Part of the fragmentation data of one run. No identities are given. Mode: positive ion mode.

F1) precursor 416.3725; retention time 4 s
m/z = 101.0590; 111.0425; 129.0527; 220.7923; 224.9205
abundance = 1000; 828; 39; 122; 85

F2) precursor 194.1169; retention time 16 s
m/z = 107.0492; 134.8942
abundance = 1000; 154

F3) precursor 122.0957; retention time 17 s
m/z = 106.0648; 107.0713; 120.0792; 122.0979
abundance = 1000; 246; 580; 34

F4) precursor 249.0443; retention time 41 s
m/z = 101.0067; 109.0116; 113.0069; 129.0026; 139.0235; 143.0194; 155.0154
abundance = 700; 279; 588; 965; 334; 1000; 44

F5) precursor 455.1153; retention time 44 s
m/z = 112.8951; 165.0013; 179.0177; 182.9674; 195.0225; 212.8438; 229.0205; 262.8798
abundance = 1000; 56; 146; 82; 106; 88; 116; 102

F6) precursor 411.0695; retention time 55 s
m/z = 124.9890; 127.0253; 129.0028; 130.0629; 137.0056; 140.9912; 141.0045; 143.0194; 150.9691; 155.0183; 157.0370; 167.0155; 178.0438; 179.0180; 181.0340; 195.0131; 197.0278; 211.0137; 245.0541
abundance = 66; 267; 150; 107; 40; 40; 28; 1000; 74; 308; 97; 295; 32; 365; 32; 49; 28; 80; 49

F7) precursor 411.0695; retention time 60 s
m/z = 100.9886; 101.0085; 109.0147; 113.0077; 129.0008; 129.0986; 143.0014; 143.0179; 152.0308; 155.0185; 162.9772; 167.0191; 169.0360; 179.0224; 181.0353; 182.9987; 187.0029; 214.0886; 249.0449; 257.0716; 275.0635
abundance = 60; 297; 45; 76; 84; 109; 130; 140; 102; 120; 168; 1000; 117; 330; 301; 65; 258; 117; 150; 50; 53

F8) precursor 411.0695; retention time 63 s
m/z = 101.0060; 109.0132; 113.0065; 124.9881; 126.9706; 127.0226; 129.0044; 139.0213; 140.9834; 143.0184; 155.0189; 158.9955; 167.0188; 169.0364; 179.0177; 185.0340; 196.9778; 231.0463; 245.0271; 245.0433; 300.1210; 321.1502
abundance = 286; 133; 257; 353; 86; 109; 96; 326; 179; 648; 696; 165; 1000; 129; 137; 133; 107; 254; 211; 151; 141; 92

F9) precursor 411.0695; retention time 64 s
m/z = 101.0060; 124.9901; 126.9704; 127.0334; 129.0044; 129.1051; 131.0029; 133.0805; 139.0223; 143.0189; 159.0085; 165.0415; 167.0192; 168.9816; 169.0345; 179.0177; 180.9734; 185.0252; 186.9156; 209.0255; 233.9954; 245.0487
abundance = 82; 189; 118; 285; 300; 79; 87; 144; 168; 420; 61; 132; 1000; 75; 123; 120; 96; 81; 67; 117; 84; 205

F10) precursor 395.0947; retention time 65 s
m/z = 106.0289; 109.0137; 112.9921; 116.0737; 143.0193; 147.0432; 152.0686; 155.0185; 156.9660; 158.9951; 163.0849; 169.0313; 171.0127; 175.0114; 175.0347; 179.0732; 187.0437; 195.0129; 196.9890; 215.0048; 215.0367; 233.0402
abundance = 122; 1000; 337; 124; 248; 192; 159; 123; 214; 167; 190; 609; 132; 82; 200; 98; 232; 221; 86; 71; 274; 426

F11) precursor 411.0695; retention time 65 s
m/z = 101.0081; 108.0449; 109.0145; 110.9761; 116.0142; 119.0462; 125.0073; 128.0715; 129.0025; 131.0504; 143.0179; 155.0185; 167.0178; 169.0313; 170.0395; 170.9964; 185.0251; 195.0128; 197.0264; 201.1036; 233.0498; 245.0492
abundance = 300; 98; 160; 87; 117; 101; 193; 144; 328; 130; 1000; 227; 466; 205; 103; 284; 149; 103; 107; 130; 119; 213

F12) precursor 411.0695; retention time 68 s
m/z = 110.9761; 127.0220; 129.0032; 132.0774; 143.0160; 147.0441; 150.9776; 153.0405; 155.0185; 156.9745; 167.0190; 169.0355; 170.9738; 179.0177; 185.0301; 194.8873; 197.0215; 201.0018; 208.9756; 211.0457; 226.9991; 227.0408
abundance = 338; 560; 560; 273; 378; 319; 250; 233; 376; 225; 1000; 213; 337; 383; 639; 169; 151; 364; 290; 151; 280; 228

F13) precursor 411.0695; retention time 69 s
m/z = 111.0270; 112.8951; 113.0690; 115.0251; 116.9619; 129.0017; 141.0040; 143.0193; 149.0067; 152.9465; 153.0020; 153.0393; 155.0186; 164.0699; 167.0187; 168.9771; 169.0312; 179.0178; 187.0151; 203.0368; 213.0021; 245.0500
abundance = 59; 171; 67; 83; 79; 233; 134; 178; 89; 67; 108; 161; 418; 104; 1000; 56; 232; 104; 83; 203; 70; 209

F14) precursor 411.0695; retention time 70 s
m/z = 101.0094; 117.0183; 131.0002; 136.0603; 136.9731; 141.0042; 143.0190; 147.0421; 153.0534; 155.0185; 167.0187; 167.0384; 169.0086; 169.0323; 171.1110; 179.0219; 185.0109; 185.0270; 191.0168; 245.0544; 265.0612; 363.9891
abundance = 204; 553; 249; 441; 368; 340; 927; 227; 377; 519; 1000; 355; 213; 771; 284; 409; 231; 511; 238; 747; 445; 257

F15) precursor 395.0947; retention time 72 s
m/z = 101.0071; 109.0145; 111.0270; 113.0100; 125.0071; 127.0368; 130.0478; 135.0270; 140.9875; 141.0370; 143.0185; 158.0564; 159.0997; 169.0340; 171.0115; 180.0642; 195.0130; 196.9891; 207.0103; 221.0075; 254.0872; 307.7555
abundance = 497; 214; 263; 795; 254; 323; 924; 174; 181; 467; 354; 256; 176; 1000; 316; 195; 611; 312; 241; 254; 418; 269

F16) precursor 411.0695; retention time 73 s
m/z = 113.0065; 121.0119; 126.0568; 129.0030; 130.0632; 133.0167; 136.0603; 138.0519; 139.0236; 143.0184; 145.0479; 150.9691; 151.0243; 155.0184; 158.9995; 167.0165; 168.9817; 179.0177; 185.0297; 203.0388; 245.0487; 310.1466
abundance = 123; 167; 124; 155; 149; 122; 169; 142; 130; 636; 174; 135; 138; 1000; 107; 685; 195; 170; 367; 116; 223; 101

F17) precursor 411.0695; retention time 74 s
m/z = 101.0063; 105.0695; 109.0112; 109.0290; 110.9744; 113.0080; 124.9897; 127.0237; 129.0044; 134.0036; 143.0185; 155.0188; 163.0618; 167.0185; 169.0355; 170.9935; 179.0190; 185.0283; 197.0264; 198.0454; 227.0368; 245.0531
abundance = 344; 216; 411; 206; 223; 325; 766; 421; 257; 476; 674; 964; 241; 1000; 239; 282; 471; 300; 400; 261; 297; 359

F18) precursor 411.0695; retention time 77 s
m/z = 109.0145; 113.0069; 125.0054; 130.0628; 139.0215; 143.0184; 145.0490; 155.0174; 158.9999; 164.0610; 167.0145; 172.0151; 176.0701; 179.0177; 183.1030; 185.0299; 195.0285; 202.1054; 209.0298; 230.9810; 258.1092; 291.0212
abundance = 182; 514; 181; 218; 380; 705; 206; 1000; 176; 163; 249; 317; 172; 244; 343; 373; 195; 204; 301; 192; 181; 235

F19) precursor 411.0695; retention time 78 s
m/z = 111.0416; 113.0065; 120.0785; 124.9903; 126.9670; 131.0191; 132.0520; 143.0181; 150.9691; 153.0376; 155.0186; 155.0398; 164.0700; 167.0196; 172.0328; 174.1229; 190.1244; 197.0264; 203.0059; 227.0377; 232.0270; 249.0425
abundance = 394; 181; 536; 865; 330; 698; 234; 1000; 411; 294; 849; 195; 183; 736; 172; 343; 218; 453; 343; 209; 228; 300

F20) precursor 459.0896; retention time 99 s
m/z = 112.0855; 114.9479; 118.0836; 119.0480; 124.9916; 140.0204; 149.0594; 149.0763; 164.0389; 166.0508; 175.0365; 180.0607; 185.0297; 186.0896; 214.0857; 215.0876; 221.0188; 227.0005; 233.0128; 242.0812; 271.1045; 279.0992
abundance = 397; 500; 430; 552; 775; 431; 370; 347; 389; 628; 1000; 462; 491; 640; 393; 970; 349; 715; 536; 482; 423; 437

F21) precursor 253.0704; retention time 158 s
m/z = 101.0373; 102.0440; 103.0528; 105.0695; 115.0517; 118.0411; 119.0487; 120.0895; 121.0651; 129.0322; 131.0472; 147.0444; 150.0910; 159.0090; 164.0433; 175.0344
abundance = 73; 28; 134; 36; 25; 41; 1000; 41; 28; 102; 88; 177; 31; 38; 39; 33

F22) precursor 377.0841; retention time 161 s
m/z = 105.0651; 119.0489; 121.0613; 124.9878; 128.0481; 129.9658; 132.0814; 145.0268; 150.0529; 151.0370; 154.0655; 154.1230; 163.0397; 169.0747; 179.0686; 179.9489; 182.0603; 197.0679; 215.0809; 240.0962; 331.1282; 341.2156
abundance = 106; 85; 93; 60; 107; 129; 115; 92; 97; 72; 80; 50; 203; 1000; 72; 70; 59; 134; 259; 51; 54; 79

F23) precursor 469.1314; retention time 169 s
m/z = 104.0232; 111.0416; 113.0084; 120.0814; 129.1038; 137.0581; 146.0317; 155.0472; 185.0299; 191.0168; 201.0751; 203.0551; 213.0677; 219.7723; 245.0512; 253.0634; 259.0766; 301.0864; 343.1667; 346.1372; 347.0947; 380.1488
abundance = 42; 43; 45; 104; 48; 57; 78; 47; 71; 109; 40; 119; 47; 102; 53; 101; 71; 49; 81; 46; 1000; 50

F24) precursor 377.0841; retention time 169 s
m/z = 108.0446; 117.0331; 120.0821; 124.9905; 129.1026; 137.0549; 138.0396; 143.0186; 144.0043; 144.0789; 145.0266; 146.0571; 149.0932; 162.0551; 163.0388; 169.0762; 182.0604; 195.0877; 215.0799; 222.0840; 240.0255; 291.1304
abundance = 264; 279; 154; 193; 137; 106; 284; 227; 100; 153; 107; 146; 102; 559; 359; 1000; 252; 133; 394; 145; 185; 236

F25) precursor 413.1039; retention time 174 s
m/z = 108.0421; 108.0888; 110.0602; 114.0879; 117.0672; 123.0780; 127.0335; 127.0572; 142.0033; 143.0172; 149.0594; 169.0220; 174.0934; 181.0076; 187.0231; 188.1085; 191.0168; 193.0911; 198.1150; 217.1441; 233.0377; 235.0596
abundance = 161; 168; 319; 235; 232; 378; 164; 272; 247; 306; 245; 342; 172; 325; 346; 1000; 222; 240; 298; 195; 272; 294

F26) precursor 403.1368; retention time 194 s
m/z = 109.0637; 113.0470; 121.0651; 121.0994; 135.0785; 136.0885; 137.0946; 149.0214; 151.0481; 153.0876; 161.0769; 164.1060; 167.1031; 169.0265; 172.1111; 183.0976; 187.1425; 197.9746; 198.0563; 244.0639; 249.0546; 270.0786
abundance = 102; 54; 72; 52; 87; 49; 134; 58; 96; 91; 63; 1000; 115; 57; 41; 130; 121; 104; 61; 90; 98; 62

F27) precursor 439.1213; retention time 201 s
m/z = 109.1012; 121.1014; 130.0628; 145.0224; 147.0415; 151.1093; 164.0434; 175.0306; 178.1307; 199.0698; 202.9977; 210.1007; 220.1427; 240.1376; 244.0377; 263.1776; 272.0274; 311.1020; 317.0830; 334.1663; 336.0406; 385.1593
abundance = 142; 131; 103; 108; 347; 128; 150; 164; 72; 78; 78; 82; 155; 162; 162; 105; 85; 131; 1000; 116; 79; 79

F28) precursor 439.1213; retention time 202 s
m/z = 104.1056; 107.0848; 130.0865; 147.0446; 156.0361; 169.0986; 175.0199; 178.0515; 179.0687; 193.9956; 201.1041; 229.0681; 230.1552; 232.0849; 236.0943; 241.1247; 280.0571; 289.1517; 298.0822; 307.1372; 317.0827; 381.1577
abundance = 258; 271; 341; 1000; 270; 439; 293; 762; 358; 560; 412; 496; 348; 381; 356; 493; 241; 440; 295; 258; 719; 304

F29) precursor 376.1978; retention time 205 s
m/z = 109.1007; 121.0998; 136.0610; 162.0760; 376.1965
abundance = 21; 21; 1000; 133; 243

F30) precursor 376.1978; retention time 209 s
m/z = 105.0695; 109.0648; 117.0693; 119.0841; 131.0859; 136.0611; 162.0761; 376.1965
abundance = 23; 25; 34; 32; 20; 1000; 130; 224

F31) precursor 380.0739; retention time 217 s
m/z = 109.0649; 117.0554; 119.0475; 120.0785; 127.0326; 136.0885; 141.0037; 147.1074; 157.9767; 160.0848; 169.9570; 178.0846; 184.9874; 197.9591; 198.0954; 203.0650; 219.1049; 246.1116; 288.0564; 319.1165; 320.1292; 334.0989
abundance = 178; 113; 274; 1000; 72; 70; 118; 92; 83; 149; 95; 157; 109; 79; 53; 99; 178; 70; 148; 122; 348; 144

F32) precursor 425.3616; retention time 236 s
m/z = 109.0650; 114.0505; 123.1126; 125.0535; 127.0741; 129.1026; 139.0730; 155.0705; 167.0368; 168.1466; 181.0862; 189.0953; 190.0910; 193.0481; 198.0759; 203.0519; 209.0764; 236.0890; 283.1131; 312.1787; 331.1031; 352.0780
abundance = 1000; 67; 166; 80; 434; 157; 239; 168; 83; 204; 105; 114; 118; 81; 87; 126; 80; 94; 80; 85; 112; 91

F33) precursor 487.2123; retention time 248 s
m/z = 117.0326; 124.0735; 131.0504; 131.0896; 132.0533; 134.0676; 143.0894; 146.0588; 147.0448; 149.0594; 155.0189; 157.0832; 161.0988; 162.0524; 176.0421; 201.0354; 214.1230; 233.1343; 243.1690; 311.0899; 333.0768; 335.0936
abundance = 181; 208; 288; 174; 268; 186; 257; 228; 436; 438; 231; 269; 173; 180; 254; 192; 267; 163; 154; 259; 638; 1000

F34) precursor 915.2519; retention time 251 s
m/z = 135.1144; 137.0581; 177.0565; 194.0437; 212.9923; 236.0996; 296.1266; 299.0559; 361.0928; 365.0518; 461.1433; 501.1372; 519.1468; 559.1865; 603.1825; 614.2455; 631.1716; 641.1118; 663.3596; 718.2501; 735.1873; 915.2488
abundance = 38; 20; 16; 20; 74; 36; 20; 26; 35; 41; 23; 518; 22; 17; 45; 24; 40; 23; 42; 19; 323; 1000

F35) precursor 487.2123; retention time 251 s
m/z = 109.0253; 130.0628; 146.0611; 159.1131; 173.0459; 175.0392; 180.0925; 189.1436; 204.0959; 218.9744; 245.1569; 256.0626; 259.0709; 259.0878; 261.1284; 306.0748; 324.0262; 333.0794; 335.0920; 355.1701; 385.1797; 487.2097
abundance = 208; 168; 335; 193; 210; 548; 291; 160; 176; 168; 177; 308; 210; 236; 215; 150; 275; 248; 1000; 157; 135; 548

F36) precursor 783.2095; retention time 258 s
m/z = 143.0160; 185.0438; 212.9932; 242.1781; 273.0094; 284.1332; 297.0267; 369.0927; 393.2115; 441.1442; 446.1375; 453.0740; 455.1368; 499.1511; 520.1287; 603.1503; 620.1893; 620.8096; 673.7411; 673.7654; 762.3276; 783.2081
abundance = 30; 50; 976; 55; 29; 48; 44; 1000; 38; 56; 28; 25; 46; 98; 34; 280; 28; 31; 99; 71; 39; 859

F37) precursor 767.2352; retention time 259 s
m/z = 175.0391; 197.0210; 309.1307; 353.1205; 483.1617; 587.1721; 767.2325
abundance = 154; 1000; 168; 934; 36; 201; 398

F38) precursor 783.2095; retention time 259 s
m/z = 113.0720; 126.0568; 137.0581; 191.1076; 212.9928; 249.0638; 265.0479; 277.1516; 279.1206; 285.1777; 347.1013; 360.0738; 369.0938; 471.0645; 471.1396; 481.1174; 508.2445; 559.1610; 603.1449; 760.7964; 765.1413; 783.2075
abundance = 112; 64; 143; 56; 621; 52; 48; 89; 50; 59; 81; 86; 868; 74; 112; 46; 125; 130; 352; 94; 91; 1000

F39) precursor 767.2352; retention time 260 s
m/z = 110.0699; 121.0658; 137.0610; 175.0378; 197.0203; 257.0384; 265.1548; 287.0543; 309.1302; 353.1180; 363.1191; 381.0572; 437.1885; 463.1525; 483.1614; 523.2640; 524.9431; 525.2503; 551.2667; 587.1722; 749.3582; 767.2297
abundance = 91; 34; 70; 237; 717; 51; 40; 66; 274; 1000; 57; 33; 33; 49; 152; 40; 51; 28; 61; 306; 38; 382

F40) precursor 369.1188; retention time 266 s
m/z = 101.0395; 103.0529; 109.0290; 109.0649; 119.0487; 121.0271; 129.0326; 131.0495; 132.0188; 133.0267; 146.0363; 147.0439; 147.0781; 149.0216; 152.0546; 157.0655; 175.0380; 179.0691; 189.0541; 192.0406; 207.0642; 248.1049
abundance = 57; 49; 40; 33; 1000; 40; 200; 44; 87; 49; 32; 714; 31; 70; 42; 46; 386; 75; 40; 74; 74; 28

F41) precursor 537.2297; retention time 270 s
m/z = 102.0560; 110.0674; 115.0371; 123.0817; 131.0504; 137.0581; 149.0936; 155.0664; 157.0056; 174.1149; 175.0360; 179.0686; 185.1328; 187.0763; 189.0866; 219.0643; 241.0979; 276.0793; 306.0800; 329.0537; 351.1582; 459.2023
abundance = 223; 282; 434; 379; 275; 1000; 481; 490; 649; 296; 832; 250; 347; 451; 219; 243; 311; 220; 249; 219; 424; 230

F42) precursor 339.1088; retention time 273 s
m/z = 107.0505; 109.0290; 117.0331; 121.0652; 134.0359; 137.0807; 145.0277; 149.0595; 162.0261; 177.0543; 195.1462; 221.1095; 249.1298
abundance = 52; 34; 840; 20; 72; 24; 1000; 295; 26; 153; 26; 24; 22

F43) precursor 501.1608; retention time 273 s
m/z = 101.0204; 109.0297; 117.0324; 119.0841; 123.0745; 133.0621; 145.0274; 149.0585; 173.0596; 174.1023; 177.0539; 189.1258; 191.1410; 210.0497; 212.0747; 223.1208; 261.0382; 275.0692; 281.0550; 285.1002; 411.2247; 441.2445
abundance = 54; 37; 106; 30; 23; 53; 789; 65; 42; 31; 1000; 44; 25; 30; 28; 28; 25; 30; 32; 23; 31; 32

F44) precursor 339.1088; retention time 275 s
m/z = 109.1012; 111.0425; 114.0637; 117.0329; 118.0662; 119.0845; 121.0652; 131.0601; 134.0339; 135.0813; 145.0276; 149.0595; 177.0532; 234.1438; 252.0363; 263.0430
abundance = 25; 41; 21; 606; 24; 63; 30; 26; 51; 26; 1000; 321; 165; 25; 40; 21

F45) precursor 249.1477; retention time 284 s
m/z = 105.0689; 105.1085; 107.0473; 109.0135; 111.0416; 119.0872; 120.0781; 123.0805; 125.0226; 129.0043; 129.0201; 133.0627; 141.0702; 146.0972; 149.1143; 156.0921; 172.0495; 199.0580
abundance = 43; 137; 276; 132; 226; 335; 234; 212; 189; 969; 249; 1000; 358; 253; 112; 268; 325; 316

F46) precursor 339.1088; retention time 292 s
m/z = 104.0584; 104.1078; 105.0339; 106.0403; 107.0847; 111.0432; 115.0533; 117.0330; 119.0492; 121.0637; 121.0998; 134.0361; 135.0901; 136.0723; 137.0586; 145.0275; 149.0574; 165.0908; 177.0539; 221.1061; 222.1083; 293.0777
abundance = 22; 22; 50; 56; 62; 39; 34; 1000; 36; 33; 41; 140; 49; 24; 89; 869; 139; 36; 151; 75; 23; 23

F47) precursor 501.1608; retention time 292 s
m/z = 106.0640; 111.0817; 117.0330; 118.0862; 145.0274; 145.0991; 147.0921; 151.0710; 156.1051; 163.0357; 177.0544; 199.1086; 205.0898; 290.1318; 311.1281; 339.0322; 439.2657
abundance = 25; 25; 213; 22; 561; 37; 38; 21; 23; 34; 1000; 24; 66; 27; 24; 20; 28

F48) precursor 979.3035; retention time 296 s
m/z = 119.0499; 175.0344; 177.0583; 203.0505; 216.1012; 229.0455; 247.0606; 347.0809; 409.1105; 429.1494; 429.2088; 443.1287; 457.2160; 515.2047; 605.1445; 902.2278
abundance = 253; 265; 188; 784; 40; 201; 304; 240; 471; 1000; 87; 141; 131; 249; 117; 333

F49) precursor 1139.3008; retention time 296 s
m/z = 219.0256; 425.0830; 589.1313
abundance = 191; 146; 1000

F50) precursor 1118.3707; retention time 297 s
m/z = 119.0483; 123.0436; 147.0433; 161.0591; 165.0546; 175.0387; 179.0691; 189.0539; 193.0486; 207.0648; 225.0752
abundance = 22; 38; 121; 35; 31; 142; 43; 633; 113; 1000; 779

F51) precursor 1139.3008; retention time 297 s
m/z = 219.0255; 425.0833; 589.1312
abundance = 181; 177; 1000

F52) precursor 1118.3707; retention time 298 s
m/z = 123.0434; 131.0341; 147.0430; 161.0594; 165.0535; 175.0388; 179.0692; 189.0540; 193.0488; 207.0648; 225.0750
abundance = 54; 25; 157; 35; 52; 204; 77; 648; 146; 1000; 771

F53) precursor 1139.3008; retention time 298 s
m/z = 219.0254; 425.0827; 589.1310
abundance = 221; 160; 1000

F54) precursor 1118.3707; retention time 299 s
m/z = 103.0385; 119.0489; 123.0437; 129.0319; 131.0345; 139.0403; 147.0443; 161.0589; 165.0549; 175.0383; 179.0686; 189.0537; 193.0492; 207.0649; 209.0699; 225.0749; 419.0923
abundance = 32; 36; 51; 20; 36; 22; 136; 42; 86; 211; 43; 695; 125; 1000; 21; 724; 26

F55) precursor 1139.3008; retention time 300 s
m/z = 219.0257; 245.0169; 425.0835; 589.1306
abundance = 386; 21; 208; 1000

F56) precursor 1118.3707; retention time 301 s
m/z = 104.1061; 147.0424; 175.0361; 189.0544; 193.0480; 207.0647; 213.0929; 225.0760; 235.0548; 243.0999; 291.0209; 311.0959; 489.0843; 533.0118; 781.1660; 814.0881; 865.8929; 907.3876; 980.4797; 1050.0891; 1074.2373
abundance = 132; 171; 161; 281; 161; 1000; 129; 324; 35; 189; 65; 47; 40; 66; 39; 71; 38; 47; 53; 41; 25

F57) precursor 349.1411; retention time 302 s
m/z = 107.0500; 107.0876; 119.0874; 120.9966; 121.0994; 125.0574; 136.0615; 137.0622; 144.0789; 170.0829; 171.1185; 177.9889; 178.1215; 181.0742; 183.0926; 204.1404; 205.1204; 227.1021; 229.0465; 240.0999; 244.1442; 246.1106
abundance = 187; 334; 88; 156; 172; 223; 1000; 570; 324; 168; 347; 477; 93; 157; 150; 182; 173; 225; 91; 227; 181; 272

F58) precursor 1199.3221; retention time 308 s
m/z = 219.0257; 425.0831; 619.1420
abundance = 139; 122; 1000

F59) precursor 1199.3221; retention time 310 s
m/z = 219.0256; 425.0830; 619.1414
abundance = 172; 123; 1000

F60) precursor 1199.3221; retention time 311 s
m/z = 189.0536; 203.0399; 219.0239; 239.0677; 257.0273; 307.0663; 425.0808; 472.1381; 529.7365; 603.1577; 619.1440; 649.1199; 800.0122; 875.2057; 930.2154; 963.0218; 1019.2140; 1155.5085
abundance = 118; 86; 286; 69; 41; 48; 462; 97; 167; 45; 1000; 59; 289; 78; 41; 74; 93; 93

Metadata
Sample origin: Oldenlandia diffusa
Instrument: 6545 Q-TOF LC/MS
Preparation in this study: 50% ethanol extract; LC-Q-TOF (Agilent 6545), positive ion mode, data-dependent acquisition.
Extract: 50% ethanol
Material: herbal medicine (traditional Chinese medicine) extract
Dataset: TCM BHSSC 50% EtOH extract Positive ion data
